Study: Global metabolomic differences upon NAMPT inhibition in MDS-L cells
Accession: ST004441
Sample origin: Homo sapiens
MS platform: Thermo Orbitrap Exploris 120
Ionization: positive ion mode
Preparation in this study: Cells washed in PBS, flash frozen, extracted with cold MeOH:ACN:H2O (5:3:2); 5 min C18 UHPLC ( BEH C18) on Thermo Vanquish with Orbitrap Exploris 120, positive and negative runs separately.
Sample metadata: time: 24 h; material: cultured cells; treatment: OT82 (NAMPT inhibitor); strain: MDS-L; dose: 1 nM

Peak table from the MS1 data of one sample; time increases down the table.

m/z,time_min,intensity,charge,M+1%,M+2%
676.865,3.78,1.3e5,-,-,-
760.823,3.78,1.2e5,-,-,-
110.071,3.78,1.1e5,-,-,-
880.827,3.78,1.0e5,-,-,-
828.810,3.78,9.1e4,-,-,-
107.061,3.78,9.0e4,-,-,-
125.071,3.78,8.9e4,-,-,-
422.882,3.78,8.5e4,-,-,-
948.814,3.78,8.1e4,-,-,-
893.827,3.78,7.8e4,-,-,-
354.895,3.78,7.6e4,-,-,-
791.845,3.78,7.3e4,-,-,-
490.869,3.78,7.1e4,-,-,-
896.797,3.78,6.9e4,-,-,-
927.820,3.78,6.9e4,-,-,-
867.818,3.78,6.3e4,-,-,-
149.023,3.78,6.2e4,-,-,-
626.845,3.78,6.1e4,-,-,-
790.538,3.78,6.0e4,-,-,-
822.524,3.78,5.1e4,-,-,-
873.333,3.78,4.9e4,-,-,-
149.082,3.78,4.9e4,-,-,-
762.819,3.78,4.8e4,-,-,-
757.851,3.78,4.4e4,-,-,-
833.825,3.78,4.4e4,-,-,-
685.835,3.78,4.1e4,-,-,-
830.568,3.78,3.9e4,-,-,-
876.571,3.78,3.7e4,-,-,-
746.510,3.78,3.6e4,-,-,-
914.818,3.78,2.9e4,-,-,-
746.607,3.78,2.6e4,-,-,-
194.118,3.78,3.6e5,-,-,-
118.123,3.78,2.8e5,-,-,-
289.177,3.78,2.6e5,-,-,-
754.537,3.78,2.6e5,1,39,-
88.112,3.78,2.5e5,-,-,-
725.558,3.78,2.5e5,1,35,-
808.585,3.78,2.3e5,1,58,-
158.154,3.78,1.4e5,-,-,-
768.554,3.78,1.3e5,1,45,-
429.240,3.78,1.3e5,1,28,-
850.555,3.78,1.1e5,-,-,-
780.552,3.78,1.0e5,1,63,-
810.602,3.78,9.1e4,-,-,-
766.539,3.78,7.2e4,1,43,-
589.853,3.78,7.2e4,-,-,-
832.583,3.78,6.0e4,-,-,-
766.574,3.78,5.6e4,-,-,-
724.528,3.78,5.5e4,-,-,-
650.850,3.78,4.3e4,-,-,-
582.863,3.78,4.2e4,-,-,-
123.964,3.79,4.0e5,-,-,-
165.113,3.79,3.8e5,-,-,-
353.220,3.79,3.8e5,-,-,-
330.204,3.79,3.7e5,-,-,-
186.196,3.79,3.3e5,-,-,-
248.164,3.79,2.9e5,-,-,-
103.956,3.79,2.9e5,-,-,-
143.154,3.79,2.2e5,-,-,-
158.165,3.79,2.1e5,-,-,-
222.954,3.79,2.1e5,-,-,-
206.140,3.79,2.1e5,-,-,-
136.062,3.79,1.4e5,-,-,-
105.954,3.79,1.3e5,-,-,-
277.910,3.79,1.3e5,-,-,-
304.894,3.79,3.8e5,-,-,-
384.838,3.79,3.0e5,-,-,-
128.143,3.79,2.4e5,-,-,-
209.946,3.79,1.7e5,-,-,-
92.005,3.79,4.6e5,-,-,-
354.932,3.79,4.1e5,-,-,-
133.031,3.79,3.6e5,-,-,-
93.503,3.79,3.3e5,-,-,-
315.929,3.79,3.0e5,-,-,-
100.957,3.79,2.6e5,-,-,-
357.877,3.79,2.3e5,-,-,-
401.762,3.80,4.9e5,2,74,-
290.887,3.80,4.7e5,-,-,-
83.038,3.80,4.6e5,-,-,-
152.047,3.80,4.5e5,-,-,-
333.914,3.80,4.4e5,-,-,-
134.530,3.80,4.2e5,-,-,-
169.984,3.80,4.0e5,-,-,-
142.984,3.80,3.9e5,-,-,-
118.028,3.80,3.9e5,-,-,-
114.526,3.80,3.9e5,-,-,-
160.984,3.80,3.7e5,-,-,-
273.917,3.80,3.7e5,-,-,-
213.010,3.80,3.6e5,-,-,-
114.558,3.80,3.5e5,-,-,-
190.489,3.80,3.5e5,-,-,-
102.553,3.80,3.3e5,-,-,-
70.991,3.80,3.3e5,-,-,-
114.518,3.80,3.2e5,-,-,-
331.914,3.80,3.1e5,-,-,-
327.919,3.80,3.1e5,-,-,-
876.319,3.80,3.0e5,-,-,-
326.920,3.80,3.0e5,-,-,-
409.826,3.80,2.9e5,-,-,-
411.821,3.80,2.9e5,-,-,-
124.964,3.80,2.9e5,-,-,-
203.022,3.80,2.9e5,-,-,-
371.265,3.80,2.8e5,-,-,-
285.894,3.80,2.8e5,-,-,-
83.039,3.80,2.8e5,-,-,-
153.033,3.80,2.8e5,-,-,-
162.967,3.80,2.8e5,-,-,-
309.895,3.80,2.7e5,-,-,-
176.492,3.80,2.7e5,-,-,-
295.882,3.80,2.6e5,-,-,-
130.035,3.80,2.5e5,-,-,-
759.574,3.80,2.2e5,-,-,-
265.132,3.80,2.2e5,-,-,-
326.937,3.80,2.1e5,-,-,-
399.266,3.80,2.0e5,-,-,-
210.013,3.80,2.0e5,-,-,-
706.539,3.80,1.9e5,-,-,-
153.959,3.80,1.8e5,-,-,-
352.793,3.80,1.8e5,-,-,-
169.977,3.80,1.7e5,-,-,-
88.076,3.80,1.6e5,-,-,-
202.001,3.80,1.5e5,-,-,-
126.536,3.80,1.2e5,-,-,-
70.013,3.80,4.8e5,-,-,-
286.892,3.80,3.9e5,-,-,-
104.031,3.80,3.9e5,-,-,-
478.330,3.80,3.2e5,-,-,-
304.916,3.80,3.1e5,-,-,-
386.750,3.80,2.6e5,-,-,-
135.970,3.80,2.3e5,-,-,-
187.995,3.80,2.3e5,-,-,-
249.957,3.80,2.2e5,-,-,-
450.727,3.80,2.1e5,-,-,-
271.895,3.80,2.1e5,-,-,-
101.009,3.80,2.0e5,-,-,-
202.996,3.80,2.0e5,-,-,-
134.032,3.80,1.9e5,-,-,-
157.974,3.80,1.8e5,-,-,-
177.490,3.80,1.5e5,-,-,-
117.027,3.81,3.8e5,-,-,-
131.023,3.81,3.6e5,-,-,-
79.018,3.81,3.5e5,-,-,-
163.984,3.81,3.4e5,-,-,-
158.972,3.81,3.4e5,-,-,-
418.748,3.81,3.4e5,-,-,-
261.465,3.81,2.9e5,-,-,-
174.999,3.81,2.7e5,-,-,-
119.957,3.81,2.6e5,-,-,-
84.081,3.81,2.4e5,-,-,-
139.041,3.81,2.3e5,-,-,-
312.943,3.81,2.2e5,-,-,-
104.542,3.81,1.8e5,-,-,-
177.981,3.81,1.7e5,-,-,-
221.994,3.81,1.6e5,-,-,-
369.352,3.81,1.4e5,-,-,-
406.748,3.81,4.5e5,2,73,-
224.989,3.81,4.3e5,-,-,-
154.486,3.81,3.9e5,-,-,-
96.011,3.81,2.9e5,-,-,-
432.764,3.81,2.4e5,-,-,-
139.018,3.81,2.2e5,-,-,-
746.570,3.81,1.7e5,-,-,-
175.492,3.82,4.1e5,-,-,-
758.570,3.82,4.0e5,-,-,-
102.533,3.82,2.9e5,-,-,-
155.975,3.82,1.7e5,-,-,-
118.017,3.82,3.3e5,-,-,-
191.001,3.82,3.2e5,-,-,-
739.420,3.82,2.2e5,-,-,-
150.988,3.82,2.2e5,-,-,-
131.022,3.83,4.7e5,-,-,-
96.515,3.83,4.3e5,-,-,-
114.022,3.83,2.4e5,-,-,-
313.929,3.83,2.1e5,-,-,-
762.592,3.83,1.9e5,-,-,-
155.987,3.83,1.9e5,-,-,-
127.972,3.83,3.9e5,-,-,-
161.494,3.83,3.1e5,-,-,-
125.536,3.83,2.3e5,-,-,-
213.946,3.83,1.9e5,-,-,-
196.994,3.83,3.8e5,-,-,-
122.964,3.83,2.1e5,-,-,-
196.997,3.83,1.7e5,-,-,-
876.118,3.84,4.4e5,-,-,-
181.996,3.84,3.4e5,-,-,-
119.515,3.84,2.8e5,-,-,-
133.033,3.84,2.4e5,-,-,-
140.951,3.85,2.0e5,-,-,-
354.932,3.86,1.8e5,-,-,-
129.536,3.86,1.8e5,-,-,-
852.287,3.86,1.7e5,-,-,-
147.031,3.87,4.9e5,-,-,-
119.029,3.87,3.8e5,-,-,-
79.018,3.87,1.7e5,-,-,-
247.468,3.87,1.6e5,-,-,-
145.986,3.88,1.9e5,-,-,-
123.964,3.88,2.1e5,-,-,-
173.030,3.88,4.7e5,-,-,-
132.004,3.88,2.8e5,-,-,-
193.999,3.89,1.3e5,-,-,-
112.024,3.89,1.2e5,-,-,-
93.004,3.89,3.3e5,-,-,-
77.001,3.89,1.2e5,-,-,-
150.014,3.90,3.2e5,-,-,-
114.517,3.90,2.0e5,-,-,-
94.003,3.90,1.8e5,-,-,-
203.081,3.91,2.1e5,-,-,-
221.994,3.91,1.4e5,-,-,-
201.976,3.91,1.5e5,-,-,-
286.906,3.92,1.6e5,-,-,-
116.071,3.92,1.2e5,-,-,-
284.911,3.92,3.9e5,-,-,-
714.644,3.92,2.3e5,-,-,-
172.991,3.92,1.7e5,-,-,-
254.915,3.92,2.5e5,-,-,-
239.889,3.92,1.6e5,-,-,-
249.913,3.92,1.6e5,-,-,-
280.915,3.93,4.5e5,-,-,-
893.600,3.93,2.0e5,-,-,-
199.029,3.93,1.6e5,-,-,-
118.017,3.93,1.1e5,-,-,-
281.914,3.93,1.2e5,-,-,-
260.895,3.94,1.2e5,-,-,-
165.983,3.94,4.3e5,-,-,-
119.029,3.94,3.4e5,-,-,-
242.884,3.94,1.9e5,-,-,-
203.086,3.94,1.4e5,-,-,-
110.009,3.95,1.8e5,-,-,-
266.938,3.95,1.5e5,-,-,-
103.009,3.95,1.5e5,-,-,-
69.994,3.95,1.1e5,-,-,-
101.011,3.95,1.4e5,-,-,-
124.978,3.95,1.3e5,-,-,-
249.957,3.96,1.3e5,-,-,-
69.495,3.96,1.1e5,-,-,-
131.930,3.96,2.1e5,-,-,-
199.975,3.96,1.3e5,-,-,-
170.961,3.96,9.5e4,-,-,-
160.984,3.96,9.1e4,-,-,-
213.983,3.97,1.6e5,-,-,-
420.788,3.97,1.2e5,-,-,-
158.972,3.97,1.2e5,-,-,-
145.035,3.97,3.5e5,-,-,-
113.029,3.97,2.7e5,-,-,-
285.400,3.97,1.0e5,-,-,-
158.096,3.97,9.3e4,-,-,-
97.969,3.97,2.2e5,-,-,-
118.029,3.97,1.5e5,-,-,-
160.970,3.97,1.3e5,-,-,-
175.090,3.97,1.0e5,-,-,-
174.953,3.98,4.3e5,-,-,-
101.011,3.98,1.7e5,-,-,-
95.044,3.98,1.7e5,-,-,-
129.536,3.98,1.5e5,-,-,-
110.008,3.98,1.4e5,-,-,-
116.071,3.98,1.4e5,-,-,-
249.593,3.98,1.3e5,-,-,-
139.018,3.98,1.3e5,-,-,-
130.978,3.98,8.1e4,-,-,-
138.480,3.98,4.8e5,-,-,-
107.020,3.98,4.7e5,-,-,-
160.006,3.98,1.9e5,-,-,-
78.500,3.98,1.2e5,-,-,-
72.937,3.99,1.6e5,-,-,-
857.368,3.99,1.1e5,-,-,-
313.929,3.99,9.4e4,-,-,-
150.988,3.99,9.4e4,-,-,-
98.501,3.99,8.9e4,-,-,-
157.974,3.99,3.1e5,-,-,-
139.041,3.99,2.5e5,-,-,-
67.996,3.99,1.6e5,-,-,-
154.979,3.99,1.3e5,-,-,-
160.972,4.00,1.9e5,-,-,-
94.547,4.00,1.4e5,-,-,-
132.975,4.00,1.2e5,-,-,-
273.892,4.00,1.2e5,-,-,-
147.984,4.00,9.5e4,-,-,-
131.035,4.00,2.1e5,-,-,-
247.468,4.00,1.5e5,-,-,-
140.041,4.00,1.0e5,-,-,-
271.227,4.00,9.8e4,-,-,-
234.957,4.01,4.7e5,-,-,-
125.536,4.01,2.2e5,-,-,-
145.985,4.01,1.9e5,-,-,-
199.029,4.01,1.4e5,-,-,-
289.889,4.01,1.2e5,-,-,-
98.016,4.01,2.8e5,-,-,-
181.996,4.01,2.8e5,-,-,-
113.029,4.01,2.0e5,-,-,-
196.997,4.01,1.1e5,-,-,-
270.887,4.01,1.0e5,-,-,-
110.035,4.01,8.8e4,-,-,-
213.946,4.01,2.5e5,-,-,-
175.492,4.01,2.1e5,-,-,-
127.979,4.01,1.9e5,-,-,-
387.814,4.01,1.5e5,-,-,-
123.964,4.01,1.4e5,-,-,-
69.994,4.01,1.3e5,-,-,-
141.995,4.02,2.9e5,-,-,-
155.987,4.02,2.2e5,-,-,-
336.941,4.02,1.3e5,-,-,-
126.987,4.02,1.1e5,-,-,-
119.517,4.02,1.0e5,-,-,-
173.001,4.02,1.0e5,-,-,-
249.593,4.02,9.7e4,-,-,-
318.887,4.02,2.1e5,-,-,-
249.939,4.02,1.9e5,-,-,-
138.980,4.02,1.5e5,-,-,-
78.500,4.02,1.5e5,-,-,-
108.962,4.02,1.1e5,-,-,-
226.012,4.02,8.4e4,-,-,-
200.996,4.03,4.0e5,-,-,-
200.000,4.03,3.9e5,-,-,-
117.027,4.03,2.0e5,-,-,-
172.991,4.03,1.9e5,-,-,-
118.029,4.03,1.9e5,-,-,-
101.012,4.03,1.6e5,-,-,-
286.892,4.03,1.3e5,-,-,-
88.076,4.03,1.0e5,-,-,-
199.975,4.03,1.0e5,-,-,-
277.860,4.03,9.6e4,-,-,-
621.445,4.03,9.0e4,-,-,-
124.040,4.03,8.7e4,-,-,-
135.970,4.03,7.7e4,-,-,-
155.967,4.03,7.3e4,-,-,-
142.959,4.03,3.3e5,-,-,-
193.930,4.03,3.2e5,-,-,-
111.023,4.03,3.2e5,-,-,-
111.530,4.03,2.5e5,-,-,-
163.984,4.03,2.3e5,-,-,-
122.964,4.03,1.4e5,-,-,-
211.941,4.03,1.2e5,-,-,-
139.018,4.03,1.1e5,-,-,-
260.895,4.03,9.7e4,-,-,-
910.163,4.03,9.7e4,-,-,-
100.112,4.03,9.4e4,-,-,-
119.029,4.04,4.8e5,-,-,-
107.518,4.04,3.1e5,-,-,-
857.472,4.04,2.2e5,-,-,-
326.920,4.04,1.8e5,-,-,-
163.491,4.04,1.0e5,-,-,-
106.086,4.04,9.0e4,-,-,-
137.964,4.04,8.4e4,-,-,-
303.904,4.04,7.8e4,-,-,-
285.894,4.04,2.3e5,-,-,-
121.966,4.04,2.0e5,-,-,-
224.992,4.04,1.3e5,-,-,-
273.097,4.04,1.1e5,-,-,-
114.961,4.04,1.1e5,-,-,-
106.022,4.04,8.9e4,-,-,-
193.989,4.05,1.4e5,-,-,-
84.081,4.05,8.8e4,-,-,-
92.014,4.05,8.8e4,-,-,-
129.979,4.05,2.8e5,-,-,-
89.011,4.05,2.0e5,-,-,-
247.167,4.05,8.5e4,-,-,-
87.506,4.05,8.2e4,-,-,-
90.948,4.05,6.3e4,-,-,-
183.982,4.06,1.9e5,-,-,-
131.035,4.06,1.8e5,-,-,-
143.959,4.06,1.3e5,-,-,-
246.863,4.06,1.1e5,-,-,-
194.118,4.06,1.1e5,-,-,-
235.960,4.06,1.1e5,-,-,-
269.488,4.06,9.6e4,-,-,-
104.522,4.06,7.9e4,-,-,-
153.998,4.06,6.9e4,-,-,-
138.495,4.06,2.1e5,-,-,-
188.000,4.06,2.0e5,-,-,-
359.819,4.06,1.9e5,-,-,-
114.972,4.06,1.7e5,-,-,-
709.935,4.06,1.4e5,-,-,-
261.491,4.06,1.2e5,-,-,-
165.994,4.06,9.0e4,-,-,-
327.918,4.06,7.4e4,-,-,-
98.497,4.06,6.8e4,-,-,-
295.871,4.06,6.0e4,-,-,-
126.987,4.06,1.2e5,-,-,-
201.991,4.06,1.0e5,-,-,-
224.465,4.06,9.4e4,-,-,-
272.914,4.06,9.3e4,-,-,-
193.999,4.06,8.9e4,-,-,-
104.030,4.06,8.7e4,-,-,-
441.189,4.06,8.5e4,-,-,-
147.984,4.06,7.6e4,-,-,-
114.517,4.06,7.0e4,-,-,-
184.989,4.07,1.2e5,-,-,-
233.470,4.07,9.2e4,-,-,-
187.126,4.07,8.1e4,-,-,-
234.460,4.07,6.5e4,-,-,-
203.081,4.07,2.1e5,-,-,-
113.029,4.07,1.7e5,-,-,-
369.460,4.07,1.2e5,-,-,-
102.509,4.07,7.1e4,-,-,-
179.991,4.07,5.5e4,-,-,-
143.981,4.07,5.2e4,-,-,-
98.016,4.08,3.2e5,-,-,-
169.006,4.08,1.6e5,-,-,-
172.991,4.08,1.1e5,-,-,-
69.495,4.08,1.1e5,-,-,-
